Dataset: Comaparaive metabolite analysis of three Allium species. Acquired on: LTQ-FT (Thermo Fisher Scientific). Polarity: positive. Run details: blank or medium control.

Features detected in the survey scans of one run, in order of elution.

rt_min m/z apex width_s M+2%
41.63 818.413 1.5e4 20 -
41.63 315.101 9.2e3 20 -
41.66 399.046 1.5e4 36 -
41.66 377.046 9.3e3 15 -
41.69 249.206 3.3e4 95 -
41.69 179.874 1.4e4 30 -
41.72 315.086 4.0e4 130 -
41.72 264.090 2.8e4 71 -
41.72 470.357 1.7e4 28 -
41.72 463.121 1.6e4 11 -
41.72 851.251 1.4e4 11 -
41.72 380.023 1.3e4 127 -
41.72 236.165 1.2e4 17 -
41.75 489.037 2.7e4 45 -
41.75 359.749 2.3e4 79 -
41.75 269.812 1.9e4 32 -
41.78 811.455 1.1e4 26 -
41.78 554.186 9.0e3 28 -
41.78 629.202 6.9e3 17 -
41.81 628.179 1.1e4 28 -
41.84 593.158 2.4e4 47 -
41.88 297.082 4.7e4 91 -
41.88 625.362 1.3e4 9 -
41.88 810.973 9.3e3 8 -
41.91 317.085 1.1e4 32 -
41.91 380.026 1.1e4 34 -
41.91 389.125 7.1e3 21 -
41.94 810.951 2.1e4 43 -
41.94 609.319 8.0e3 13 -
41.97 613.165 2.7e4 52 -
41.97 376.032 2.6e4 32 -
41.97 1139.653 1.9e4 34 -
41.97 376.022 8.9e3 13 -
42.03 610.294 3.6e4 38 -
42.03 343.266 1.9e4 28 -
42.03 540.938 1.5e4 19 -
42.03 625.275 1.2e4 45 -
42.03 390.104 1.1e4 19 -
42.03 612.291 9.8e3 15 -
42.03 316.085 8.2e3 28 -
42.03 562.058 7.6e3 9 -
42.06 609.311 2.2e4 137 -
42.06 463.117 2.0e4 60 -
42.10 756.109 4.8e4 166 -
42.10 830.129 1.3e4 24 -
42.10 465.134 1.2e4 8 -
42.13 612.177 8.6e3 15 -
42.16 520.138 1.5e4 13 -
42.19 757.109 2.1e4 90 -
42.19 380.042 8.9e3 11 -
42.22 297.082 5.1e4 21 -
42.22 539.627 1.6e4 13 -
42.22 415.018 1.3e4 21 -
42.25 683.089 2.6e4 145 -
42.25 406.138 1.5e4 60 -
42.25 541.274 1.2e4 13 -
42.28 338.109 2.6e4 79 -
42.28 380.037 2.3e4 148 -
42.28 223.064 1.5e4 34 -
42.28 811.454 8.8e3 12 -
42.28 469.362 7.5e3 17 -
42.32 264.090 3.0e4 23 -
42.32 297.137 1.3e4 8 -
42.32 410.032 9.1e3 12 -
42.35 463.137 3.5e4 38 -
42.35 315.099 2.7e4 19 -
42.35 391.103 1.3e4 15 -
42.35 488.040 1.0e4 10 -
42.35 223.015 7.4e3 17 -
42.38 378.029 2.1e4 82 -
42.38 1123.645 1.8e4 21 -
42.38 553.262 1.3e4 28 -
42.38 537.166 1.1e4 9 -
42.38 609.319 9.2e3 15 -
42.41 593.158 3.0e4 26 -
42.41 466.127 2.1e4 49 -
42.41 540.622 9.0e3 22 -
42.44 558.920 2.5e4 17 -
42.44 269.808 1.7e4 53 -
42.44 830.128 1.5e4 9 -
42.44 304.629 1.0e4 21 -
42.44 235.201 9.3e3 17 -
42.47 269.810 1.8e4 24 -
42.47 215.848 1.6e4 17 -
42.50 464.142 8.6e3 56 -
42.53 811.372 1.5e4 54 -
42.53 391.284 1.5e4 115 -
42.53 465.116 7.9e3 13 -
42.56 480.145 9.3e3 22 -
42.59 358.368 2.5e4 9 -
42.59 489.037 2.2e4 44 -
42.62 643.210 1.3e4 15 -
42.66 810.881 3.2e4 64 -
42.66 1132.703 1.1e4 20 -
42.69 376.031 3.0e4 65 -
42.69 512.273 2.9e4 31 -
42.69 540.605 2.5e4 43 -
42.69 378.029 2.2e4 35 -
42.69 591.069 1.4e4 42 -
42.72 578.311 1.9e4 44 -
42.72 541.275 1.5e4 13 -
42.72 612.287 1.3e4 24 -
42.72 540.955 8.3e3 13 -
42.75 741.196 2.5e4 20 -
42.75 541.616 1.7e4 16 -
42.75 465.133 1.4e4 20 -
42.75 864.269 9.1e3 9 -
42.78 611.181 1.1e4 35 -
42.78 613.176 9.6e3 22 -
42.78 1118.686 8.5e3 18 -
42.81 1495.657 1.6e4 16 -
42.81 285.279 1.1e4 24 -
42.84 812.419 2.3e4 43 -
42.84 1101.668 2.1e4 16 -
42.84 359.743 1.9e4 17 -
42.84 311.995 1.3e4 13 -
42.87 483.050 2.5e4 44 -
42.87 280.248 1.7e4 144 -
42.87 516.042 1.4e4 17 -
42.87 811.939 1.1e4 15 -
42.87 379.044 1.0e4 33 -
42.87 1119.693 9.8e3 16 -
42.90 1133.744 3.2e4 201 -
42.93 541.282 4.7e4 57 -
42.93 463.137 3.7e4 24 -
42.93 266.233 2.5e4 74 -
42.93 463.120 2.2e4 33 -
42.93 480.165 1.2e4 22 -
42.96 512.273 2.7e4 40 -
42.96 816.213 1.2e4 15 -
42.96 264.090 1.2e4 13 -
42.96 480.142 9.8e3 28 -
42.99 625.276 1.7e4 24 -
42.99 852.249 1.6e4 24 -
42.99 142.097 1.5e4 50 -
42.99 554.186 1.4e4 18 -
42.99 540.622 1.2e4 68 -
42.99 1124.723 9.2e3 17 -
43.02 628.181 1.7e4 24 -
43.02 236.165 1.5e4 17 -
43.02 253.086 1.2e4 13 -
43.02 378.018 8.2e3 28 -
43.05 539.625 2.1e4 81 -
43.05 812.419 1.7e4 28 -
43.05 541.275 1.4e4 15 -
43.09 249.206 2.9e4 26 -
43.09 810.343 2.0e4 28 -
43.09 269.813 1.8e4 72 -
43.09 628.207 1.7e4 24 -
43.09 389.101 1.5e4 13 -
43.09 538.139 1.3e4 53 -
43.09 641.271 1.2e4 18 -
43.09 241.074 8.1e3 7 -
43.12 558.921 1.3e4 33 -
43.12 315.089 8.5e3 20 -
43.15 311.995 9.6e3 13 -
43.21 359.749 1.8e4 83 -
43.21 235.185 9.1e3 7 -
43.24 520.138 1.9e4 29 -
43.24 609.320 1.3e4 18 -
43.24 742.194 1.3e4 16 -
43.27 359.741 1.6e4 15 -
43.27 461.330 1.2e4 26 -
43.30 463.116 2.6e4 13 -
43.30 378.028 2.2e4 40 -
43.30 563.056 1.0e4 13 -
43.33 630.201 1.5e4 46 -
43.36 541.616 1.6e4 15 -
43.36 227.983 1.4e4 11 -
43.39 224.012 3.0e4 20 -
43.39 389.100 1.9e4 20 -
43.39 1102.668 1.2e4 33 -
43.39 609.217 7.4e3 18 -
43.42 389.125 8.4e3 17 -
43.45 541.282 4.2e4 16 -
43.45 852.249 1.5e4 20 -
43.45 1120.732 1.4e4 24 -
43.45 607.265 1.3e4 33 -
43.45 480.164 8.4e3 17 -
43.45 612.176 7.8e3 18 -
43.48 406.139 1.3e4 11 -
43.48 380.025 1.2e4 84 -
43.48 1123.716 1.2e4 33 -
43.48 473.064 1.0e4 18 -
43.48 609.324 9.2e3 11 -
43.48 390.101 7.7e3 29 -
43.54 465.119 8.4e3 24 -
43.57 818.915 1.8e4 24 -
43.57 215.851 1.3e4 20 -
43.57 389.094 7.6e3 7 -
43.60 266.233 2.3e4 64 -
43.60 482.154 2.1e4 120 -
43.60 628.184 1.8e4 16 -
43.60 464.122 1.6e4 27 -
43.63 463.121 2.4e4 18 -
43.63 345.282 2.0e4 22 -
43.63 830.129 1.1e4 64 -
43.63 253.086 9.8e3 29 -
43.63 563.056 9.4e3 11 -
43.63 556.156 9.1e3 25 -
43.66 224.012 2.6e4 64 -
43.66 359.750 1.7e4 36 -
43.66 628.218 1.1e4 16 -
43.69 481.157 2.3e4 31 -
43.69 816.214 1.9e4 31 -
43.69 538.142 1.3e4 38 -
43.72 539.155 1.2e4 15 -
43.72 142.097 1.1e4 27 -
43.75 376.031 3.5e4 20 -
43.78 249.206 3.4e4 94 -
43.78 389.102 2.5e4 13 -
43.78 609.240 2.0e4 107 -
43.78 516.042 1.4e4 59 -
43.78 609.217 8.4e3 13 -
43.81 345.282 2.1e4 87 -
43.81 359.744 1.7e4 11 -
43.84 924.269 1.6e4 15 -
43.84 540.146 1.3e4 46 -
43.84 488.040 1.1e4 18 -
43.84 1101.736 1.0e4 13 -
43.84 1118.688 1.0e4 22 -
43.87 541.282 4.0e4 18 -
43.87 865.268 1.6e4 24 -
43.87 1134.747 1.5e4 42 -
43.87 607.266 1.5e4 29 -
43.87 406.138 1.3e4 18 -
43.91 266.228 8.2e3 15 -
43.94 810.379 3.9e4 48 -
43.94 558.920 1.4e4 28 -
43.94 591.069 1.0e4 22 -
43.94 704.198 7.2e3 18 -
43.97 308.001 3.4e4 40 -
43.97 378.029 2.7e4 29 -
43.97 521.136 2.2e4 61 -
43.97 1141.660 1.1e4 11 -
43.97 236.165 1.0e4 26 -
44.00 537.142 3.0e4 18 -
44.00 1101.666 1.9e4 103 -
44.03 285.279 1.0e4 35 -
44.06 1132.740 5.2e4 254 -
44.06 866.264 1.2e4 20 -
44.06 324.207 9.2e3 18 -
44.09 376.032 3.4e4 39 -
44.09 297.083 1.0e4 7 -
44.09 555.168 9.6e3 11 -
44.09 341.251 8.4e3 17 -
44.12 359.743 1.6e4 39 -
44.12 570.325 1.3e4 35 -
44.15 537.158 2.2e4 141 -
44.15 1102.667 1.8e4 29 -
44.15 669.173 1.2e4 26 -
44.15 630.202 1.0e4 29 -
44.18 541.617 1.4e4 15 -
44.21 553.262 1.5e4 13 -
44.21 1123.717 1.1e4 13 -
44.25 198.185 1.8e4 31 -
44.25 628.217 1.5e4 9 -
44.25 612.290 1.4e4 49 -
44.25 810.468 1.2e4 29 -
44.25 465.120 1.1e4 22 -
44.27 380.026 1.5e4 79 -
44.27 297.137 1.5e4 18 -
44.27 1132.702 1.3e4 35 -
44.27 811.374 1.1e4 15 -
44.27 255.059 9.8e3 15 -
44.27 540.967 7.7e3 13 -
44.30 512.273 2.5e4 73 -
44.30 609.240 2.2e4 65 -
44.30 609.311 1.8e4 48 -
44.30 540.145 1.4e4 9 -
44.30 595.155 1.2e4 13 -
44.30 464.142 8.0e3 15 -
44.33 378.028 2.9e4 20 -
44.33 625.276 1.3e4 24 -
44.33 480.151 1.0e4 31 -
44.36 810.874 2.9e4 18 -
44.36 379.043 1.2e4 13 -
44.36 377.035 1.0e4 16 -
44.40 811.386 1.9e4 72 -
44.40 359.751 1.7e4 35 -
44.43 810.937 4.5e4 342 -
44.43 359.748 1.9e4 91 -
44.43 539.604 1.9e4 19 -
44.43 1495.680 1.8e4 16 -
44.43 389.100 1.4e4 37 -
44.43 811.455 9.6e3 62 -
44.43 613.154 8.9e3 30 -
44.46 812.421 2.4e4 48 -
44.46 269.809 1.5e4 17 -
44.46 641.270 8.3e3 24 -
44.49 381.036 4.8e4 284 -
44.49 376.022 6.9e3 44 -
44.52 556.156 7.1e3 9 -
44.55 378.041 4.0e4 7 -
44.55 378.029 2.8e4 26 -
44.55 470.358 2.4e4 65 -
44.55 540.956 9.1e3 22 -
44.55 380.041 8.9e3 28 -
44.58 811.371 1.4e4 19 -
44.61 889.233 1.5e4 13 -
44.61 628.221 1.1e4 11 -
44.61 610.244 6.4e3 11 -
44.64 541.282 4.4e4 28 -
44.64 541.616 1.6e4 35 -
44.67 810.341 1.7e4 165 -
44.67 538.141 1.3e4 100 -
44.67 463.105 8.0e3 37 -
44.70 315.093 3.6e4 56 -
44.70 280.248 2.4e4 31 -
44.70 539.136 1.2e4 24 -
44.74 1123.718 1.2e4 17 -
44.74 465.117 9.4e3 15 -
44.74 376.050 8.8e3 31 -
44.74 285.279 8.1e3 18 -
44.77 1118.691 1.2e4 15 -
44.80 224.012 1.8e4 43 -
44.80 628.207 1.2e4 20 -
44.83 378.040 4.5e4 35 -
44.83 378.025 1.7e4 11 -
44.83 631.192 1.4e4 20 -
44.83 541.274 9.2e3 11 -
44.83 1140.615 6.1e3 18 -
44.86 1103.706 2.7e4 559 -
44.86 540.604 2.5e4 24 -
44.86 461.330 1.8e4 48 -
44.86 473.065 1.5e4 87 -
44.89 389.116 5.1e4 332 -
44.89 810.382 4.3e4 106 -
44.89 482.154 2.2e4 82 -
44.89 235.176 2.1e4 54 -
44.89 702.200 1.4e4 85 -
44.89 264.090 1.3e4 37 -
44.89 469.361 1.1e4 48 -
44.89 1125.649 1.0e4 24 -
44.89 702.229 8.1e3 35 -
44.92 376.032 3.5e4 20 -
44.92 1141.666 1.4e4 17 -
44.92 669.174 1.3e4 22 -
44.92 811.457 1.0e4 45 -
44.95 1132.701 1.4e4 13 -
44.95 537.166 1.3e4 30 -
44.95 255.059 1.2e4 17 -
44.95 810.974 6.9e3 20 -
44.98 554.186 1.8e4 24 -
44.98 742.197 1.7e4 70 -
44.98 142.098 9.8e3 20 -
44.98 562.059 9.6e3 9 -
45.01 790.250 1.2e4 17 -
45.01 253.086 7.8e3 11 -
45.04 610.296 3.6e4 11 -
45.04 359.745 1.4e4 13 -
45.04 939.290 1.2e4 13 -
45.04 864.251 9.9e3 20 -
45.04 1139.615 9.8e3 22 -
45.04 1126.691 8.9e3 11 -
45.04 699.382 8.7e3 20 -
45.07 371.101 2.5e4 114 -
45.07 926.271 1.3e4 32 -
45.07 480.151 1.3e4 35 -
45.07 464.120 1.1e4 17 -
45.11 557.173 8.6e3 13 -
45.14 379.043 1.2e4 26 -
45.14 570.326 1.1e4 11 -
45.17 249.206 3.0e4 47 -
45.17 371.101 2.4e4 13 -
45.17 269.813 2.0e4 47 -
45.20 539.609 1.8e4 15 -
45.20 1102.669 1.5e4 54 -
45.23 553.262 1.7e4 37 -
45.23 611.158 1.6e4 19 -
45.23 547.084 8.2e3 7 -
45.23 463.150 7.0e3 20 -
45.26 609.215 1.1e4 26 -
45.29 297.137 2.0e4 17 -
45.29 595.156 9.8e3 21 -
45.32 269.809 1.6e4 39 -
45.35 556.156 1.0e4 45 -
45.35 540.623 1.0e4 24 -
45.35 465.117 9.3e3 37 -
45.38 308.001 3.8e4 135 -
45.38 569.191 1.4e4 37 -
45.42 389.116 5.3e4 30 -
45.42 466.132 1.8e4 21 -
45.42 539.138 1.2e4 34 -
45.45 1125.651 1.2e4 26 -
45.48 610.296 3.5e4 24 -
45.48 445.121 1.1e4 11 -
45.48 469.362 1.0e4 17 -
45.48 283.263 7.3e3 13 -
45.51 1101.666 2.1e4 213 -
45.51 519.132 1.6e4 19 -
45.51 540.957 7.2e3 17 -
45.54 687.185 1.6e4 17 -
45.54 255.060 1.4e4 30 -
45.54 611.180 1.2e4 11 -
45.57 266.233 2.2e4 63 -
45.60 641.572 1.0e4 20 -
45.60 864.249 8.4e3 13 -
45.60 463.106 8.4e3 33 -
45.60 704.224 7.9e3 24 -
